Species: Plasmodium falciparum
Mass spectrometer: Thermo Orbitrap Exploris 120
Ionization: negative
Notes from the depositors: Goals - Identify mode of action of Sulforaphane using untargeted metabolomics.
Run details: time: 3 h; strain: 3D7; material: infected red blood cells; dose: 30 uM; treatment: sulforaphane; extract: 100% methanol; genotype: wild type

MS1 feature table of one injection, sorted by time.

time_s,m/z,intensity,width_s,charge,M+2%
740,597.799,9.3e4,15,-,-
740,712.746,9.3e4,8,-,-
741,476.837,5.8e5,16,-,-
741,661.772,5.3e5,12,-,-
741,116.929,4.4e5,5,-,-
741,747.740,4.4e5,16,-,-
741,738.080,3.5e5,5,-,-
741,194.906,3.4e5,5,-,-
741,680.768,2.9e5,11,-,-
741,773.402,2.9e5,11,-,-
741,577.803,2.1e5,10,-,-
741,828.043,1.7e5,7,-,-
741,985.331,1.6e5,9,-,-
741,1012.651,1.3e5,15,-,-
741,806.052,1.3e5,11,-,-
741,934.008,1.2e5,8,-,-
741,642.277,1.1e5,12,2,-
741,418.856,1.1e5,16,-,-
741,1032.646,9.8e4,7,-,-
741,969.328,9.3e4,5,3,-
741,516.829,8.5e4,25,-,-
742,429.847,4.1e5,16,-,-
742,800.722,3.9e5,16,-,-
742,786.733,2.5e5,13,-,-
742,702.759,2.4e5,11,-,-
742,963.340,1.5e5,13,-,-
742,947.337,1.2e5,5,-,-
742,400.885,1.0e5,6,-,-
743,714.754,3.7e5,16,-,-
743,767.735,3.3e5,9,-,-
743,844.045,2.2e5,15,-,-
743,667.438,2.2e5,10,-,-
743,873.701,2.2e5,15,-,-
743,857.376,1.9e5,11,-,-
743,792.721,1.8e5,10,-,-
743,290.897,1.1e5,16,-,-
743,1033.983,1.1e5,5,-,-
743,672.776,9.4e4,16,-,-
743,385.870,9.1e4,17,-,-
743,738.415,9.0e4,11,-,-
743,695.260,8.5e4,9,2,-
744,751.411,2.8e5,9,-,-
744,822.054,2.3e5,14,-,-
744,914.687,1.8e5,8,-,-
744,928.018,1.7e5,13,-,-
744,950.009,1.6e5,19,-,-
744,309.507,1.4e5,7,-,-
744,831.722,1.0e5,5,-,-
744,809.058,1.0e5,19,-,-
744,703.093,7.3e4,9,-,-
744,723.426,6.7e4,12,-,-
745,565.048,4.7e5,11,1,-
745,587.030,3.3e5,14,-,-
745,959.668,2.6e5,9,-,-
745,879.366,2.3e5,11,-,-
745,998.661,1.4e5,10,-,-
745,630.994,1.3e5,15,-,-
746,906.687,3.3e5,14,-,-
746,609.012,1.7e5,12,-,-
746,589.295,6.7e4,12,-,-
747,219.175,1.8e5,79,-,-
747,874.048,9.2e4,5,-,-
747,101.061,8.3e4,10,-,-
748,228.924,3.0e5,9,-,-
748,400.883,1.8e5,8,-,-
748,282.021,1.2e5,7,-,-
748,1020.652,1.0e5,10,-,-
749,892.697,2.2e5,9,-,-
749,718.269,9.6e4,8,-,-
749,205.160,9.1e4,15,-,-
749,887.708,8.7e4,11,-,-
749,994.006,8.4e4,7,-,-
749,199.145,7.2e4,58,-,-
749,795.416,1.2e5,6,-,-
749,928.688,7.6e4,10,-,-
749,334.913,7.6e4,8,-,-
750,916.035,1.5e5,8,-,-
750,1020.162,1.4e5,7,-,-
750,942.714,1.2e5,6,-,-
750,914.197,8.8e4,6,-,-
750,620.812,7.5e4,9,-,-
750,389.957,6.9e4,8,-,-
751,74.962,1.3e5,13,-,-
751,244.963,9.0e4,6,-,-
752,228.924,4.3e5,10,-,-
753,105.936,1.6e5,34,-,-
753,294.895,1.1e5,9,-,-
753,206.947,8.5e4,8,-,-
754,334.883,2.3e5,13,-,-
754,362.051,1.9e5,13,-,-
754,115.004,1.9e5,11,-,-
754,180.926,1.5e5,37,-,-
755,400.850,3.2e5,16,-,-
755,514.333,1.5e5,8,-,-
755,140.975,1.1e5,21,-,-
755,392.855,9.8e4,29,-,-
755,736.749,9.3e4,6,-,-
755,694.802,7.5e4,10,-,-
756,140.981,2.2e5,5,-,-
756,929.374,1.0e5,8,-,-
756,574.820,8.2e4,7,-,-
757,1010.163,2.6e5,16,-,-
757,286.891,1.9e5,31,-,-
757,100.988,1.4e5,16,-,-
757,162.965,1.1e5,17,-,-
758,400.884,3.4e5,15,-,-
758,124.002,2.5e5,42,-,-
758,718.269,2.0e5,5,-,-
758,122.970,1.7e5,15,-,-
758,1020.657,1.1e5,7,-,-
758,71.014,8.3e4,11,-,-
759,931.358,2.5e5,5,-,-
759,294.914,1.7e5,16,-,-
759,967.179,2.0e5,15,-,-
759,880.714,1.2e5,16,-,-
759,527.831,1.1e5,9,-,-
759,595.818,9.3e4,6,-,-
760,706.780,3.1e5,19,-,-
760,668.785,1.5e5,8,-,-
760,796.240,1.0e5,12,-,-
761,133.014,6.1e5,18,-,-
761,259.022,3.2e5,10,-,-
761,207.953,3.1e5,43,-,-
761,172.958,1.1e5,18,-,-
761,611.812,1.1e5,12,-,-
761,644.298,1.1e5,9,-,-
762,931.024,4.5e5,9,-,-
762,400.885,4.3e5,11,-,-
762,684.108,3.6e5,35,-,-
762,181.009,2.4e5,43,-,-
762,750.263,2.2e5,38,-,-
762,935.387,1.7e5,10,-,-
762,82.975,9.1e4,6,-,-
763,686.777,6.5e5,37,-,-
763,790.072,3.9e5,15,-,-
763,874.047,3.2e5,31,-,-
763,738.080,2.1e5,7,-,-
763,901.380,2.0e5,29,-,-
763,726.776,2.0e5,36,-,-
763,91.040,1.4e5,6,-,-
763,84.991,1.1e5,18,-,-
763,303.233,9.1e4,7,-,-
765,420.864,3.2e5,35,-,-
765,190.944,2.9e5,43,-,-
765,708.272,2.8e5,22,-,-
765,1020.161,2.2e5,20,-,-
765,1036.988,1.7e5,12,-,-
765,316.060,1.3e5,10,-,-
765,334.921,1.2e5,7,-,-
765,228.950,7.7e4,10,-,-
766,147.963,4.3e5,37,-,-
766,711.434,3.2e5,25,-,-
766,803.404,2.9e5,30,-,-
766,1001.666,2.7e5,12,-,-
766,305.069,2.5e5,12,-,-
766,751.255,2.4e5,18,-,-
766,440.886,2.0e5,35,-,-
766,168.973,2.0e5,48,-,-
766,823.743,1.6e5,13,-,-
766,910.713,1.2e5,17,-,-
766,97.524,9.7e4,7,-,-
767,296.908,4.5e5,51,-,-
767,844.077,3.3e5,19,-,-
767,70.311,2.8e5,34,-,-
767,705.772,1.9e5,33,-,-
767,334.914,1.8e5,13,-,-
767,85.750,1.7e5,32,-,-
767,508.848,1.6e5,48,-,-
767,1002.001,1.5e5,18,-,-
767,162.999,1.1e5,8,-,-
767,867.719,1.0e5,6,-,-
768,845.724,5.6e5,14,-,-
768,228.926,5.1e5,17,-,-
768,400.854,4.7e5,20,-,-
768,334.885,4.1e5,10,-,-
768,768.082,3.2e5,16,-,-
768,900.066,1.8e5,8,-,-
768,894.052,1.6e5,11,-,-
768,614.300,1.3e5,11,-,-
768,818.066,1.0e5,7,-,-
769,256.927,4.8e5,44,-,-
769,864.744,2.8e5,14,-,-
769,875.736,2.7e5,11,-,-
769,814.236,2.4e5,14,-,-
769,705.797,2.1e5,12,-,-
769,208.954,2.1e5,48,-,-
769,971.688,2.0e5,37,-,-
769,747.089,1.9e5,21,-,-
769,994.006,1.8e5,19,-,-
769,856.728,1.7e5,12,-,-
769,909.209,1.6e5,18,-,-
769,930.941,1.1e5,7,-,-
769,75.009,1.0e5,13,-,-
770,228.924,5.8e5,33,-,-
770,621.815,4.7e5,5,-,-
770,817.398,4.7e5,14,-,-
770,951.187,3.8e5,9,2,-
770,825.393,3.2e5,19,-,-
770,957.181,2.7e5,20,-,-
770,800.770,2.4e5,29,-,-
770,327.051,1.9e5,11,-,-
770,579.823,1.8e5,10,-,-
770,710.116,1.7e5,7,-,-
770,226.164,1.6e5,10,-,-
770,846.227,1.5e5,9,-,-
770,803.245,1.5e5,16,2,-
770,740.095,1.4e5,6,-,-
770,790.406,1.3e5,10,-,-
770,392.855,1.1e5,8,-,-
770,655.289,4.9e5,22,2,-
770,833.744,4.7e5,31,-,-
770,648.118,4.7e5,31,-,-
770,724.773,4.4e5,30,-,-
770,782.077,4.3e5,18,-,-
770,746.755,4.3e5,16,-,-
770,739.428,3.9e5,26,-,-
770,830.737,3.7e5,20,-,-
770,402.883,3.5e5,45,-,-
770,661.449,3.5e5,17,-,-
770,873.713,3.5e5,26,-,-
770,676.112,3.4e5,14,-,-
770,761.254,3.1e5,5,-,-
770,838.725,2.9e5,15,-,-
770,851.404,2.7e5,36,-,-
770,896.037,2.5e5,23,-,-
770,1015.332,2.3e5,21,-,-
770,888.041,2.3e5,31,-,-
770,547.326,1.4e5,26,-,-
770,134.973,1.2e5,16,-,-
771,825.060,5.4e5,24,-,-
771,704.106,4.1e5,8,-,-
771,73.976,3.7e5,37,-,-
771,961.689,3.6e5,14,-,-
771,823.410,3.3e5,17,-,-
771,979.676,3.2e5,31,-,-
771,527.330,2.9e5,34,-,-
771,668.785,2.6e5,17,-,-
771,981.699,2.4e5,15,-,-
771,880.714,2.2e5,26,-,-
771,808.756,2.2e5,5,-,-
771,826.229,2.0e5,10,-,-
771,929.374,2.0e5,18,-,-
771,1020.412,1.6e5,8,-,-
772,944.021,7.8e5,36,-,-
772,91.637,7.2e5,37,-,-
772,845.222,6.5e5,29,-,-
772,79.863,5.7e5,35,-,-
772,789.738,5.6e5,32,-,-
772,860.382,5.0e5,16,-,-
772,838.391,4.9e5,20,-,-
772,895.702,4.4e5,23,-,-
772,727.780,4.0e5,11,-,-
772,758.778,2.9e5,34,-,-
772,76.198,2.8e5,36,-,-
772,867.218,2.6e5,20,-,-
772,1004.170,2.5e5,24,-,-
772,356.904,2.4e5,37,-,-
772,567.830,2.4e5,25,-,-
772,970.710,2.0e5,14,-,-
772,914.198,2.0e5,9,-,-
772,82.085,2.0e5,35,-,-
772,663.806,1.9e5,8,-,-
772,354.892,1.8e5,27,-,-
772,918.710,1.7e5,25,-,-
772,839.059,1.6e5,16,-,-
772,829.422,1.5e5,14,-,-
772,485.854,1.3e5,26,-,-
772,72.755,1.1e5,7,-,-
773,505.848,5.9e5,20,-,-
773,489.853,5.1e5,17,-,-
773,449.861,4.7e5,32,-,-
773,211.953,4.2e5,21,-,-
773,698.273,4.1e5,6,-,-
773,190.955,4.0e5,48,-,-
773,269.958,3.9e5,37,-,-
773,334.910,3.9e5,42,-,-
773,759.760,3.9e5,14,-,-
773,468.855,3.5e5,24,-,-
773,454.352,3.4e5,37,2,-
773,571.820,3.3e5,15,-,-
773,383.889,3.3e5,16,-,-
773,718.269,3.2e5,16,-,-
773,620.812,3.2e5,22,-,-
773,795.416,3.1e5,23,-,-
773,690.276,3.1e5,13,-,-
773,645.291,3.0e5,18,-,-
773,203.987,2.9e5,6,-,-
773,228.942,2.7e5,23,-,-
773,555.825,2.6e5,13,-,-
773,389.877,2.5e5,35,-,-
773,710.272,2.2e5,27,-,-
773,771.251,2.1e5,25,-,-
773,942.713,2.0e5,18,-,-
773,600.816,1.9e5,22,-,-
773,657.290,1.9e5,10,-,-
773,628.828,1.7e5,9,-,-
773,271.938,1.6e5,46,-,-
773,637.293,1.6e5,20,-,-
773,595.818,1.6e5,15,-,-
773,305.920,1.5e5,18,-,-
773,612.305,1.5e5,16,-,-
774,643.797,7.3e5,37,-,-
774,683.774,5.7e5,27,-,-
774,878.209,5.3e5,33,-,-
774,522.864,5.0e5,32,-,-
774,972.681,4.8e5,32,-,-
774,803.069,4.2e5,27,-,-
774,692.782,4.2e5,30,-,-
774,387.878,3.2e5,17,-,-
774,388.887,2.8e5,14,-,-
774,697.106,2.4e5,27,3,-
774,1002.000,2.3e5,13,-,-
774,858.730,2.1e5,11,-,-
774,347.871,1.9e5,31,-,-
774,780.746,1.9e5,6,-,-
774,514.333,1.6e5,12,-,-
774,454.876,1.2e5,5,-,-
774,506.808,1.1e5,6,-,-
775,979.342,6.8e5,26,-,-
775,886.726,5.1e5,17,-,-
775,296.919,3.7e5,47,-,-
775,767.749,3.6e5,28,-,-
775,944.355,3.5e5,11,-,-
775,164.964,2.4e5,26,-,-
775,817.732,2.2e5,14,-,-
775,957.367,1.7e5,21,-,-
775,851.737,1.6e5,13,-,-
776,732.426,5.0e5,18,3,-
776,588.835,4.3e5,29,-,-
776,932.694,3.9e5,32,-,-
776,852.719,3.7e5,14,-,-
776,774.749,3.6e5,23,-,-
776,939.708,3.2e5,16,-,-
776,673.794,2.9e5,14,-,-
776,102.990,2.4e5,27,-,-
776,717.445,2.3e5,13,-,-
776,186.972,1.8e5,57,-,-
776,122.964,1.7e5,5,-,-
776,574.820,1.6e5,25,-,-
776,711.767,1.4e5,7,-,-
776,793.244,1.0e5,10,-,-
777,614.801,6.0e5,43,-,-
777,919.698,5.7e5,26,-,-
777,362.891,4.1e5,39,-,-
777,909.033,4.0e5,9,-,-
777,103.411,3.4e5,39,-,-
777,811.761,3.3e5,22,-,-
777,335.398,3.2e5,32,-,-
777,1015.675,3.0e5,22,1,-
777,992.690,2.5e5,6,-,-
777,99.006,2.3e5,38,-,-
777,743.258,2.3e5,10,-,-
777,1014.998,2.2e5,29,-,-
777,323.905,1.8e5,22,-,-
777,781.264,1.5e5,12,-,-
777,920.199,1.5e5,7,-,-
777,814.737,1.4e5,19,-,-
777,87.972,1.4e5,37,-,-
777,246.898,1.4e5,56,-,-
778,792.240,7.8e5,23,2,-
778,855.726,7.5e5,30,-,-
778,508.837,6.7e5,37,-,-
778,984.173,5.1e5,28,-,-
778,303.909,4.3e5,6,-,-
778,719.429,3.8e5,20,-,-
778,754.751,3.5e5,27,-,-
778,967.179,3.2e5,16,-,-
778,752.768,3.1e5,14,-,-
778,917.699,3.0e5,25,-,-
778,602.307,2.3e5,26,-,-
778,309.951,2.3e5,32,-,-
778,708.772,1.9e5,29,-,-
778,808.756,1.7e5,11,-,-
778,105.936,1.6e5,9,-,-
778,964.696,1.5e5,9,-,-
778,167.961,1.4e5,51,-,-
778,1025.663,1.3e5,13,-,-
778,330.880,1.2e5,7,-,-
778,228.205,1.1e5,131,-,-
779,845.392,3.6e5,17,-,-
779,270.929,3.5e5,43,-,-
779,788.089,3.0e5,6,-,-
779,714.754,2.5e5,10,-,-
779,586.817,2.4e5,10,-,-
779,242.948,2.2e5,52,-,-
779,856.228,2.2e5,25,-,-
779,928.059,1.8e5,36,-,-
779,161.046,1.7e5,16,-,-
779,1020.660,1.7e5,18,-,-
779,142.982,1.6e5,44,-,-
779,115.001,1.5e5,33,-,-
779,788.423,1.2e5,6,-,-
779,1010.669,1.1e5,6,-,-
779,697.778,1.1e5,10,-,-
779,834.246,1.1e5,5,-,-
780,760.095,3.9e5,18,-,-
780,165.973,3.9e5,48,-,-
780,315.401,3.5e5,33,-,-
780,922.047,3.2e5,12,-,-
780,916.035,2.6e5,10,-,-
